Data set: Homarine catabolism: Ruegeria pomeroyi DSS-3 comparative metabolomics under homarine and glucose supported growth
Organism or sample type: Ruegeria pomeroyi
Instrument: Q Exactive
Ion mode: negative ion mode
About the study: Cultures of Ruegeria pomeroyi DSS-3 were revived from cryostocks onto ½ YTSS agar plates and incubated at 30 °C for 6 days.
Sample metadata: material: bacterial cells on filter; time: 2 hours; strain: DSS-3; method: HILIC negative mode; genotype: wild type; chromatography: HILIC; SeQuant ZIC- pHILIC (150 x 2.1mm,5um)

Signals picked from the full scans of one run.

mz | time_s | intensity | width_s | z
210.0782 | 523 | 7.5e4 | 8 | -
149.0459 | 523 | 7.2e4 | 8 | -
146.0351 | 523 | 7.2e4 | 6 | -
161.0824 | 523 | 7.1e4 | 17 | -
225.0891 | 523 | 7.1e4 | 13 | -
184.0621 | 523 | 7.1e4 | 5 | -
123.0189 | 523 | 7.0e4 | 5 | -
111.0187 | 523 | 6.8e4 | 5 | -
173.0458 | 523 | 6.2e4 | 38 | -
120.0193 | 523 | 6.0e4 | 6 | -
183.0669 | 523 | 5.9e4 | 8 | -
164.0345 | 523 | 4.9e4 | 36 | -
190.0728 | 523 | 4.7e4 | 5 | -
126.0298 | 523 | 4.1e4 | 37 | -
136.8907 | 524 | 1.5e5 | 81 | -
170.8325 | 524 | 9.2e4 | 30 | -
121.0509 | 524 | 3.5e5 | 6 | -
134.8936 | 524 | 3.5e5 | 18 | -
66.0085 | 524 | 2.4e5 | 3 | -
179.0566 | 524 | 8.8e4 | 8 | -
202.0729 | 524 | 7.1e4 | 5 | -
200.0936 | 524 | 6.8e4 | 6 | -
108.0556 | 524 | 6.6e4 | 25 | -
135.0666 | 524 | 5.9e4 | 14 | -
164.0457 | 524 | 5.3e4 | 7 | -
140.0456 | 524 | 4.5e4 | 17 | -
128.0343 | 525 | 1.4e5 | 65 | -
124.1208 | 525 | 1.3e5 | 20 | -
214.0813 | 525 | 8.2e4 | 11 | -
172.8297 | 525 | 5.0e4 | 12 | -
201.0882 | 525 | 3.9e4 | 10 | -
94.9239 | 526 | 4.3e5 | 4 | -
61.0169 | 526 | 2.1e5 | 5 | -
306.9308 | 526 | 6.5e4 | 15 | -
304.9336 | 526 | 6.5e4 | 12 | -
329.1527 | 526 | 5.4e4 | 23 | -
238.1277 | 526 | 4.0e4 | 26 | -
189.0156 | 527 | 1.3e5 | 12 | -
242.1035 | 527 | 7.7e4 | 19 | -
168.8355 | 527 | 7.1e4 | 19 | -
